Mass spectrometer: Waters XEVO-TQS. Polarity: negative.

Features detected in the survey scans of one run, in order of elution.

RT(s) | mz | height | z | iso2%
237 | 253.308 | 1.4e6 | - | -
237 | 331.108 | 1.2e6 | - | -
237 | 227.182 | 1.2e6 | - | -
239 | 137.144 | 9.4e6 | - | -
239 | 58.434 | 9.1e6 | - | -
239 | 133.301 | 8.7e6 | - | -
239 | 58.370 | 4.6e6 | - | -
239 | 137.272 | 4.0e6 | - | -
239 | 332.901 | 3.8e6 | - | -
239 | 58.306 | 3.3e6 | - | -
239 | 59.459 | 2.7e6 | - | -
239 | 189.080 | 2.6e6 | - | -
239 | 224.941 | 2.4e6 | - | -
239 | 141.114 | 1.9e6 | - | -
239 | 324.769 | 1.8e6 | - | -
239 | 179.026 | 1.7e6 | - | -
239 | 180.627 | 1.6e6 | - | -
239 | 180.883 | 1.6e6 | - | -
239 | 188.824 | 1.6e6 | - | -
239 | 156.932 | 1.5e6 | - | -
239 | 238.708 | 1.4e6 | - | -
239 | 234.098 | 1.3e6 | - | -
239 | 254.141 | 1.3e6 | - | -
241 | 133.237 | 1.3e7 | - | -
241 | 157.957 | 2.8e6 | - | -
241 | 237.300 | 2.2e6 | - | -
241 | 157.317 | 2.1e6 | - | -
241 | 225.133 | 1.9e6 | - | -
241 | 238.644 | 1.7e6 | - | -
241 | 322.720 | 1.5e6 | - | -
241 | 253.821 | 1.5e6 | - | -
241 | 225.389 | 1.2e6 | - | -
243 | 213.286 | 2.3e6 | - | -
243 | 253.757 | 1.9e6 | - | -
243 | 257.406 | 1.7e6 | - | -
243 | 178.898 | 1.5e6 | - | -
243 | 324.385 | 1.4e6 | - | -
245 | 202.592 | 2.2e6 | - | -
245 | 226.862 | 1.6e6 | - | -
245 | 224.813 | 1.5e6 | - | -
245 | 222.187 | 1.4e6 | - | -
245 | 182.676 | 1.2e6 | - | -
251 | 324.961 | 1.9e6 | - | -
251 | 253.949 | 1.8e6 | - | -
251 | 257.919 | 1.8e6 | - | -
251 | 182.868 | 1.6e6 | - | -
253 | 254.973 | 2.0e6 | - | -
253 | 226.990 | 1.8e6 | - | -
253 | 158.213 | 1.5e6 | - | -
255 | 58.306 | 3.8e6 | - | -
255 | 217.448 | 2.6e6 | - | -
255 | 61.829 | 2.3e6 | - | -
255 | 225.261 | 2.2e6 | - | -
255 | 217.512 | 2.2e6 | - | -
255 | 141.050 | 9.8e5 | - | -
257 | 226.734 | 2.0e6 | - | -
257 | 159.686 | 1.8e6 | - | -
257 | 224.556 | 1.8e6 | - | -
257 | 59.844 | 1.6e6 | - | -
257 | 224.492 | 1.6e6 | - | -
257 | 132.213 | 1.4e6 | - | -
257 | 328.611 | 1.4e6 | - | -
257 | 189.336 | 1.3e6 | - | -
257 | 188.760 | 1.1e6 | - | -
259 | 58.499 | 1.4e7 | - | -
259 | 135.287 | 8.2e6 | - | -
259 | 59.395 | 6.5e6 | - | -
259 | 133.365 | 5.4e6 | - | -
259 | 137.272 | 5.1e6 | - | -
259 | 235.314 | 4.8e6 | - | -
259 | 61.765 | 3.6e6 | - | -
259 | 135.415 | 3.1e6 | - | -
259 | 137.336 | 2.9e6 | - | -
259 | 202.784 | 2.8e6 | - | -
259 | 231.344 | 2.7e6 | - | -
259 | 254.141 | 2.5e6 | - | -
259 | 61.637 | 2.4e6 | - | -
259 | 179.026 | 2.4e6 | - | -
259 | 183.060 | 2.1e6 | - | -
259 | 227.054 | 1.4e6 | - | -
259 | 258.175 | 1.4e6 | - | -
259 | 226.670 | 1.3e6 | - | -
259 | 322.784 | 1.2e6 | - | -
261 | 58.434 | 8.5e6 | - | -
261 | 133.301 | 8.2e6 | - | -
261 | 58.370 | 4.4e6 | - | -
261 | 237.235 | 4.1e6 | - | -
261 | 202.976 | 2.9e6 | - | -
261 | 61.573 | 2.7e6 | - | -
261 | 202.528 | 2.5e6 | - | -
261 | 58.242 | 2.3e6 | - | -
261 | 58.114 | 2.0e6 | - | -
261 | 140.602 | 1.8e6 | - | -
261 | 156.868 | 1.7e6 | - | -
261 | 180.947 | 1.7e6 | - | -
261 | 179.090 | 1.6e6 | - | -
261 | 62.277 | 1.4e6 | - | -
261 | 140.922 | 1.4e6 | - | -
263 | 238.964 | 2.7e6 | - | -
263 | 156.996 | 2.0e6 | - | -
